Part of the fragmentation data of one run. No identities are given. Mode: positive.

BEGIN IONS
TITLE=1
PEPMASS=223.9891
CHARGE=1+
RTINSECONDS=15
218.984 999
218.934 573
200.972 135
200.923 669
190.989 328
172.979 49
165.920 45
162.994 59
146.030 93
130.017 105
128.019 566
110.009 69
105.003 110
100.025 70
86.993 65
END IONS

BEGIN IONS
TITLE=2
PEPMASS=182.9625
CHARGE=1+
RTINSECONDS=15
172.979 217
170.160 80
162.994 999
153.009 515
144.984 116
137.002 155
134.999 758
118.992 118
116.989 137
113.153 75
105.003 98
86.993 121
56.986 63
END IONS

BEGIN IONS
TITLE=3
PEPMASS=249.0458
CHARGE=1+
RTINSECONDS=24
249.046 484
243.951 197
225.937 69
221.051 48
220.931 52
207.035 54
202.921 74
189.024 517
185.029 68
177.024 181
173.030 322
171.014 159
161.030 284
159.014 266
155.019 266
153.003 49
147.014 999
143.019 429
131.019 62
129.003 533
119.019 110
101.009 66
END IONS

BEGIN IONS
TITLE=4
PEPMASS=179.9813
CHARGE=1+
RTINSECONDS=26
179.981 458
174.976 52
118.035 504
100.024 999
82.014 135
END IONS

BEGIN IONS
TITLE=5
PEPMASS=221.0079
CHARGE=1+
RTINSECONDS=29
221.008 59
202.997 112
197.992 999
179.981 962
118.035 159
100.024 445
82.014 74
END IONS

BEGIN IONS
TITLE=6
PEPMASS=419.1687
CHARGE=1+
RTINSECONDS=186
419.170 999
257.115 645
249.113 157
239.298 51
217.276 51
185.042 69
183.883 50
167.071 57
163.878 46
112.052 45
82.057 45
END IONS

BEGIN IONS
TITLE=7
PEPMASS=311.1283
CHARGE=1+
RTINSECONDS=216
311.126 523
296.105 127
293.173 108
281.080 84
279.102 622
264.079 94
261.092 72
251.107 999
247.076 283
219.080 504
191.085 228
187.076 405
161.060 156
137.060 922
133.065 79
105.070 70
END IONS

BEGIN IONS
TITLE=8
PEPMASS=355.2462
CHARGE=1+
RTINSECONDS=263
355.245 999
203.758 59
167.071 65
137.060 298
85.009 55
68.990 47
END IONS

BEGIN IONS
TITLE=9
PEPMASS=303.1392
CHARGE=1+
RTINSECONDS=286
303.138 999
270.077 64
239.141 486
231.760 58
55.054 48
END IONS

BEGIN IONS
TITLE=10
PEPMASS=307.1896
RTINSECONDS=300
307.188 999
289.181 139
280.144 61
271.170 82
219.137 101
163.822 66
157.101 75
137.098 70
121.101 61
121.065 100
109.065 103
107.086 68
105.070 97
99.080 57
95.085 91
93.070 77
81.070 75
77.967 60
63.907 46
END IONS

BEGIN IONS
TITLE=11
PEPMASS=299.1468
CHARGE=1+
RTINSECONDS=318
299.146 999
210.010 65
154.997 66
125.003 81
109.102 87
95.086 150
77.980 63
57.070 89
END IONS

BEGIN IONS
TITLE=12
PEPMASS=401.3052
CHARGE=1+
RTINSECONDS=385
401.308 999
387.151 57
383.295 90
365.276 54
331.116 52
329.212 54
267.238 57
229.196 51
187.147 66
175.112 57
159.116 88
157.101 83
150.886 50
149.132 67
147.116 88
145.101 71
135.117 138
123.117 64
113.096 56
109.959 53
95.085 77
81.070 111
END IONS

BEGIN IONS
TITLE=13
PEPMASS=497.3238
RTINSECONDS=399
497.321 999
410.295 471
409.292 138
394.300 127
173.020 93
143.160 67
104.106 91
98.984 186
83.085 56
69.878 59
65.954 45
57.938 52
END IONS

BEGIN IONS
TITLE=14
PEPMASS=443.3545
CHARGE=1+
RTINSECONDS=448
443.352 999
191.108 60
177.164 66
161.132 76
149.134 65
135.973 60
135.117 71
133.101 84
132.839 51
123.117 54
121.101 104
109.101 103
107.086 79
95.086 143
93.070 66
81.070 91
79.973 51
78.053 46
77.037 47
72.931 51
69.070 102
57.071 61
END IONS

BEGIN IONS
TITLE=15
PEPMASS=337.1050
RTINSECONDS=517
337.105 999
260.945 60
200.952 101
152.083 47
130.098 49
75.895 44
64.978 835
60.007 52
END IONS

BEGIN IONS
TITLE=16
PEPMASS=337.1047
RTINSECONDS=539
337.105 855
252.098 79
200.953 123
146.866 65
122.002 59
91.001 60
64.978 999
53.961 48
END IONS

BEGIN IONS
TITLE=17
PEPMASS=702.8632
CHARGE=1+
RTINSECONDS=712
430.907 43
362.926 146
226.952 999
158.964 536
90.977 453
END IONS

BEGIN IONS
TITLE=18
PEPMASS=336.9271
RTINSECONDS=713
200.952 135
64.978 999
END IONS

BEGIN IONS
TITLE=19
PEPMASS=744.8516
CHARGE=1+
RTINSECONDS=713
560.758 58
404.915 70
342.261 54
336.929 274
207.813 51
200.952 999
90.977 46
64.978 463
63.948 47
56.994 41
END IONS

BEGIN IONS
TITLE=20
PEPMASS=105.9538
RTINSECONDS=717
99.003 118
97.008 999
78.997 110
64.928 718
60.987 44
END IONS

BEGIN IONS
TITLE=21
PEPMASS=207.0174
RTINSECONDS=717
184.002 169
165.991 86
156.991 50
133.975 494
116.972 60
115.964 999
END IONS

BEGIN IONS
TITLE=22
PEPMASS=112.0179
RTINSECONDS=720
106.963 212
98.007 426
89.002 926
88.952 759
88.004 59
70.942 999
END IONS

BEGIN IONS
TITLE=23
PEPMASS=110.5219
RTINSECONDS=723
97.010 66
96.009 60
90.948 44
88.004 174
87.004 999
77.999 206
END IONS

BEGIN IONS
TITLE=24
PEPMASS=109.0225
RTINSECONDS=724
95.012 95
90.948 61
86.007 999
85.946 59
77.001 129
72.937 61
68.943 44
67.935 981
END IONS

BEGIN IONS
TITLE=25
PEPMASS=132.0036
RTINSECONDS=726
122.019 283
121.966 162
115.964 50
113.964 698
108.958 231
99.003 151
98.007 68
97.010 178
90.948 745
90.903 170
89.002 127
88.004 329
72.937 999
62.930 219
END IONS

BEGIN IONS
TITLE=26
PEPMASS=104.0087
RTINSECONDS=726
99.003 89
97.008 999
78.997 144
62.930 537
60.987 48
END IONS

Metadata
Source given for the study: environmental samples
Mass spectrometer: Q Exactive
Preparation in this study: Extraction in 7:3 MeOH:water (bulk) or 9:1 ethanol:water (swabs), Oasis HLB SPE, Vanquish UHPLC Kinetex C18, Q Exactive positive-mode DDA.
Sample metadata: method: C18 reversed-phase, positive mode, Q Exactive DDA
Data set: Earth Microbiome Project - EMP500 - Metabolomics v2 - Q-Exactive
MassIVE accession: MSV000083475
